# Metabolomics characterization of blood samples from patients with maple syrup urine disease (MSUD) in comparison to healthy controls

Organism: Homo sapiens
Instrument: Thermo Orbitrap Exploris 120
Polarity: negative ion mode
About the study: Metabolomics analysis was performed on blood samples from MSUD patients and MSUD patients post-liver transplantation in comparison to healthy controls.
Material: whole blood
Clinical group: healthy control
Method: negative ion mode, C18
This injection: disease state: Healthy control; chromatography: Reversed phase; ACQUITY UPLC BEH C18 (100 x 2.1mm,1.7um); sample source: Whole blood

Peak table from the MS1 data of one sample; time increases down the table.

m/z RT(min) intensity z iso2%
317.114 1.69 5.0e4 - -
142.925 1.70 7.8e5 - -
162.934 1.70 3.8e5 - -
101.934 1.70 3.7e5 - -
201.859 1.70 2.5e5 1 -
173.955 1.70 2.4e5 - -
134.895 1.70 1.9e5 - -
285.182 1.70 1.8e5 - -
243.171 1.70 1.7e5 - -
157.945 1.70 1.6e5 - -
175.951 1.70 1.0e5 - -
146.966 1.70 5.4e4 - -
172.957 1.70 5.1e4 - -
495.224 1.70 4.8e4 - -
78.919 1.70 7.2e5 - -
178.051 1.70 6.8e5 1 -
153.019 1.70 6.0e5 1 -
134.061 1.70 1.3e5 - -
217.962 1.70 1.1e5 - -
277.976 1.70 6.6e4 - -
174.024 1.70 6.5e4 - -
172.040 1.70 6.1e4 - -
217.035 1.70 5.8e4 - -
214.145 1.70 5.4e4 - -
105.017 1.71 6.2e5 - -
470.196 1.71 5.7e5 1 -
230.869 1.71 3.9e5 - -
127.001 1.71 3.1e5 - -
218.958 1.71 2.5e5 - -
161.914 1.71 1.9e5 - -
144.923 1.71 1.6e5 - -
230.939 1.71 9.3e4 - -
231.870 1.71 8.8e4 - -
96.020 1.71 7.3e4 - -
262.620 1.71 6.9e4 - -
260.861 1.71 6.5e4 - -
238.077 1.71 1.6e5 2 -
401.241 1.71 1.5e5 - -
398.266 1.71 8.2e4 - -
99.926 1.71 7.8e4 - -
115.921 1.72 7.9e5 - -
230.997 1.72 1.4e5 - -
225.070 1.72 8.8e4 - -
273.171 1.72 7.2e4 - -
185.028 1.72 4.8e4 - -
80.917 1.72 8.2e5 - -
229.145 1.72 2.8e5 1 -
107.050 1.72 2.5e5 - -
188.006 1.72 2.3e5 - -
526.259 1.72 2.0e5 1 -
313.119 1.72 1.9e5 1 -
255.114 1.72 1.5e5 1 -
182.010 1.72 1.4e5 - -
188.072 1.72 1.3e5 - -
158.119 1.72 7.7e4 - -
190.949 1.72 7.1e4 - -
530.953 1.72 6.5e4 - -
310.658 1.72 4.6e4 - -
225.124 1.73 4.5e5 - -
526.959 1.73 1.8e5 1 94
541.266 1.73 1.7e5 1 -
301.202 1.73 1.1e5 - -
584.283 1.73 1.0e5 - -
458.003 1.73 9.0e4 - -
457.025 1.73 8.3e4 - -
119.035 1.73 7.9e4 - -
299.186 1.73 7.5e4 - -
460.000 1.73 7.0e4 - -
455.029 1.73 6.5e4 - -
143.071 1.73 6.2e4 - -
301.166 1.73 5.9e4 - -
243.124 1.73 5.6e4 - -
130.066 1.73 5.5e4 - -
223.098 1.73 4.6e4 - -
189.113 1.73 4.5e4 - -
188.007 1.73 6.2e5 - -
639.343 1.73 5.6e5 1 -
89.024 1.73 4.7e5 - -
433.075 1.73 3.6e5 1 -
397.003 1.73 3.1e5 1 -
583.022 1.73 2.8e5 1 91
132.923 1.73 2.5e5 - -
117.929 1.73 2.4e5 - -
241.145 1.73 1.5e5 - -
286.932 1.73 1.3e5 - -
188.952 1.73 9.5e4 - -
587.016 1.73 8.9e4 - -
514.325 1.73 8.7e4 - -
251.129 1.73 8.2e4 - -
149.061 1.73 8.0e4 - -
115.076 1.73 8.0e4 - -
142.944 1.73 7.3e4 - -
360.239 1.73 6.8e4 - -
257.139 1.73 5.5e4 - -
244.976 1.73 4.8e4 - -
284.114 1.73 4.5e4 - -
224.062 1.73 4.5e5 2 -
207.012 1.73 3.2e5 1 -
98.939 1.73 3.0e5 - -
79.957 1.73 2.3e5 - -
271.985 1.73 1.6e5 - -
179.883 1.73 1.3e5 - -
316.167 1.73 8.4e4 - -
340.940 1.73 8.3e4 - -
283.028 1.73 7.8e4 - -
385.169 1.73 6.5e4 - -
326.925 1.73 6.5e4 - -
79.957 1.73 6.4e4 - -
269.010 1.73 5.5e4 - -
128.960 1.73 5.1e4 - -
68.002 1.73 5.1e4 - -
199.025 1.73 5.0e4 - -
447.130 1.73 5.0e4 - -
412.977 1.73 4.8e4 - -
306.077 1.74 2.4e5 - -
539.250 1.74 2.2e5 1 -
185.082 1.74 9.8e4 - -
752.428 1.74 9.7e4 1 -
460.176 1.74 7.7e4 - -
309.102 1.74 7.5e4 - -
511.350 1.74 7.0e4 - -
492.178 1.74 6.0e4 - -
269.151 1.74 5.5e4 - -
271.119 1.74 5.3e4 - -
249.113 1.74 5.1e4 - -
80.917 1.74 8.2e5 - -
212.979 1.74 6.6e5 1 -
583.281 1.74 2.8e5 - -
431.229 1.74 7.9e4 - -
627.409 1.74 5.2e4 - -
515.328 1.74 4.9e4 - -
241.108 1.75 7.8e4 - -
277.156 1.75 7.6e4 - -
685.288 1.75 6.2e4 - -
495.682 1.75 5.1e4 - -
164.072 1.75 3.3e5 1 -
228.160 1.75 1.3e5 - -
211.098 1.75 1.1e5 - -
696.365 1.75 8.9e4 1 -
87.009 1.75 7.9e4 - -
262.620 1.75 7.2e4 - -
146.025 1.76 6.3e5 1 -
121.030 1.76 3.4e5 - -
160.939 1.76 3.3e5 - -
159.103 1.76 2.6e5 - -
215.002 1.76 1.4e5 - -
153.056 1.76 1.0e5 - -
462.177 1.76 8.5e4 - -
415.198 1.76 7.1e4 - -
331.130 1.76 6.9e4 - -
199.007 1.76 3.0e5 - -
181.054 1.76 1.5e5 - -
155.071 1.76 9.9e4 - -
151.040 1.76 7.9e4 - -
950.509 1.76 7.0e4 - -
329.114 1.76 6.0e4 - -
200.129 1.76 5.9e4 - -
195.103 1.76 5.5e4 - -
525.271 1.76 5.3e4 - -
239.093 1.77 7.7e5 1 -
120.032 1.77 4.9e5 1 -
177.968 1.77 4.6e5 - -
242.997 1.77 1.6e5 - -
315.181 1.77 1.3e5 - -
118.927 1.77 6.2e4 - -
253.072 1.77 5.7e4 - -
131.944 1.77 6.7e5 - -
243.160 1.77 4.3e5 1 -
206.033 1.77 6.2e4 - -
639.246 1.77 5.9e4 - -
187.088 1.77 5.9e4 - -
950.397 1.77 4.9e4 - -
135.045 1.77 4.7e4 - -
221.082 1.78 6.3e5 1 -
217.018 1.78 4.5e5 1 -
311.140 1.78 1.0e5 - -
317.161 1.78 6.2e4 - -
315.145 1.78 5.5e4 - -
113.061 1.78 5.2e4 - -
245.049 1.78 5.6e5 1 5
263.129 1.78 2.4e5 - -
297.171 1.78 1.1e5 - -
254.623 1.78 5.7e5 2 -
224.093 1.78 1.8e5 - -
510.253 1.78 1.1e5 1 -
565.302 1.78 9.8e4 - -
180.103 1.78 7.3e4 - -
223.007 1.78 5.9e4 - -
347.208 1.78 5.0e4 - -
157.087 1.79 2.1e5 - -
383.153 1.79 9.1e4 - -
255.160 1.79 1.2e5 - -
201.150 1.79 8.1e4 - -
99.045 1.79 7.5e4 - -
206.941 1.79 6.4e4 - -
131.944 1.80 6.6e5 - -
182.989 1.80 2.7e5 - -
301.202 1.80 1.5e5 - -
99.926 1.80 1.2e5 - -
202.950 1.80 1.1e5 - -
